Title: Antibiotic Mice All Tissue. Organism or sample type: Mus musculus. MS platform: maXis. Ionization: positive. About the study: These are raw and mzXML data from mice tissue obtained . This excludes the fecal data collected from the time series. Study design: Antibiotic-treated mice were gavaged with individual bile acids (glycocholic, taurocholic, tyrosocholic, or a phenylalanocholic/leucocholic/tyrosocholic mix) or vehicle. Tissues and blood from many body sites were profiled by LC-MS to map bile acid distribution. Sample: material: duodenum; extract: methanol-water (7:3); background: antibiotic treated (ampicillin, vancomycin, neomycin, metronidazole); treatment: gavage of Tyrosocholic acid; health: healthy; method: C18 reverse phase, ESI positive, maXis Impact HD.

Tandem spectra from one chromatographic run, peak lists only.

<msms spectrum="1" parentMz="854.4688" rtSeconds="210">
<MZ>187.1016 200.1035 201.1249 216.0928 228.1296 230.1094 243.1269 279.1337 314.1457 330.1462 341.2077 342.1920 356.1873 382.2016 425.1640 438.2329 441.2378 442.2010 510.2553 527.2988 538.2607 555.2846 556.2969 640.3737 651.3406 668.3694 669.3723 854.4581</MZ>
<intensity>11 11 13 11 18 11 11 13 13 11 13 11 12 11 13 13 14 15 14 17 47 61 21 17 31 100 18 22</intensity>
</msms>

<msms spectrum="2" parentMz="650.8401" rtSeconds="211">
<MZ>86.0938 102.0573 129.1037 136.0739 147.1141 157.1323 158.1370 159.0864 185.1268 186.1240 215.1345 229.1516 233.1614 240.0963 243.1323 246.1804 258.1100 261.1560 264.0979 272.1223 293.1071 314.1665 375.2274 383.2263 422.1530 488.3004 648.3157 650.8335</MZ>
<intensity>14 13 15 12 31 53 23 13 100 16 14 24 12 20 15 24 24 13 22 52 15 31 18 30 47 16 12 14</intensity>
</msms>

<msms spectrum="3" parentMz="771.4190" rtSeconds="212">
<MZ>183.1477 185.1653 187.1051 211.1409 215.1370 226.1173 227.1083 229.1534 230.1530 243.1321 244.1295 300.1534 300.1875 311.1779 315.1613 328.1791 331.1260 402.1977 412.1940 430.1928 444.2022 472.2468 479.2430 543.2748 544.2628 544.2975 584.3406 771.4188</MZ>
<intensity>13 16 12 12 16 10 14 100 13 14 16 10 14 14 12 18 22 11 10 31 10 14 26 62 12 12 12 17</intensity>
</msms>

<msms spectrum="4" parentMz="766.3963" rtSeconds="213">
<MZ>156.0727 214.1188 228.1340 229.1472 244.1287 279.1323 285.1479 315.1621 342.1738 358.1915 371.1963 373.1807 393.1708 398.1996 412.1725 413.2459 441.2434 442.2475 483.2544 500.2731 510.2626 520.2214 528.2783 529.2828 554.3289 763.3824 764.3722 766.3950</MZ>
<intensity>15 20 13 28 33 16 12 14 51 14 13 13 12 13 16 14 87 16 20 14 18 13 100 26 12 19 50 49</intensity>
</msms>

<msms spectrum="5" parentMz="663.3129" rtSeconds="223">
<MZ>145.0597 175.1186 187.1044 202.0817 275.1312 285.1216 303.1294 330.1768 330.2040 341.1474 361.1784 368.1534 386.1656 404.1797 459.2140 499.1932 517.2056 518.2078 531.2872 535.2102 540.3438 628.3397 629.3394 630.3436 660.3439 660.3908 661.3353 663.3195</MZ>
<intensity>7 10 11 7 7 14 22 7 7 8 15 18 22 7 14 12 23 14 8 17 9 100 29 8 8 11 8 16</intensity>
</msms>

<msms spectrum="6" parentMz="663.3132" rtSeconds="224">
<MZ>147.0745 185.0878 200.1441 202.0810 229.0923 229.1552 243.1338 244.1261 257.1222 275.1310 285.1196 303.1285 330.1887 361.1862 368.1622 386.1723 404.1701 459.2164 499.2014 517.1987 535.2239 540.3542 541.3594 628.3414 629.3374 660.3834 661.3175 661.3821</MZ>
<intensity>14 17 12 20 11 14 11 12 18 12 19 31 20 21 26 29 13 22 12 23 15 36 13 100 39 29 12 21</intensity>
</msms>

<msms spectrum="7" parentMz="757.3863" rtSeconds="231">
<MZ>129.1015 174.0565 213.1211 229.1572 231.1164 244.1098 280.1315 284.1942 315.1827 347.1373 372.2061 373.1994 444.2022 453.1816 478.2675 479.2639 492.2973 496.2689 497.2681 513.2985 527.3116 640.3575 668.3394 754.3920 754.4678 755.3856 755.4312 757.3893</MZ>
<intensity>61 8 6 13 7 18 10 6 9 6 14 10 12 8 13 6 7 14 8 20 7 6 6 16 8 10 11 100</intensity>
</msms>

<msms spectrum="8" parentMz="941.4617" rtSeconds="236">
<MZ>183.1470 201.1267 211.1466 215.1405 227.1015 244.1239 293.1136 298.1784 374.2068 375.2072 411.2623 475.2499 481.2096 503.2509 504.2558 531.2142 532.2233 556.3201 560.2685 574.3243 575.3249 685.3525 703.3583 741.3455 742.3516 743.3497 760.3820 941.4634</MZ>
<intensity>5 8 17 7 5 5 13 9 26 10 16 6 5 22 11 19 6 8 9 7 5 7 18 100 44 11 6 38</intensity>
</msms>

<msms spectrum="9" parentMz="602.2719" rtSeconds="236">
<MZ>86.0968 120.0786 129.1006 131.0820 143.1177 147.0737 155.0790 173.1271 187.1040 187.1433 199.1051 201.1233 203.1026 211.1419 213.1561 215.1375 217.1175 227.1003 227.1737 229.1205 229.1539 243.1386 244.1295 245.1135 326.1705 370.2411 376.1855 600.3987</MZ>
<intensity>28 33 79 31 27 35 38 99 31 73 28 90 28 31 39 49 57 41 40 60 100 38 33 38 36 34 39 72</intensity>
</msms>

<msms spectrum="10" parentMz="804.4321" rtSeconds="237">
<MZ>86.0946 129.1040 147.0750 171.1107 183.1465 187.1051 197.1314 201.1230 215.1359 221.1133 227.1053 229.1190 231.0995 243.1331 244.1232 334.1917 342.2036 358.1645 443.2476 471.2471 472.2475 553.2903 554.2979 556.3335 584.3327 657.3470 685.3793 804.4384</MZ>
<intensity>13 16 14 19 14 24 13 18 21 15 15 25 13 36 13 13 23 17 27 100 22 14 13 18 38 14 14 24</intensity>
</msms>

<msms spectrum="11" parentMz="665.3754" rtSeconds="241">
<MZ>120.0664 129.1006 199.1435 201.1212 213.0867 219.1321 229.1165 230.1191 242.1848 258.1431 286.1232 330.1664 369.1760 385.1900 387.1885 458.2560 468.2431 480.2719 484.2549 486.2537 513.2818 556.8078 599.3373 600.3460 603.3136 604.3156 612.3525 665.3800</MZ>
<intensity>11 16 9 71 6 68 100 12 8 11 7 24 11 11 18 11 8 8 8 29 8 7 15 7 23 13 10 12</intensity>
</msms>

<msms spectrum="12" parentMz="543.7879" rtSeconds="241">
<MZ>86.0963 104.0538 126.0196 127.0886 129.0992 155.0828 159.1109 161.1294 185.1644 186.1192 186.1658 199.1832 213.1577 227.1754 247.0748 247.1117 283.1742 284.1785 314.2061 328.1875 329.1817 337.2506 346.1408 382.2461 462.2644 480.2755 529.2775 530.2797</MZ>
<intensity>16 16 12 14 19 12 12 13 100 14 16 30 42 16 12 30 92 33 13 44 13 12 13 14 20 14 45 25</intensity>
</msms>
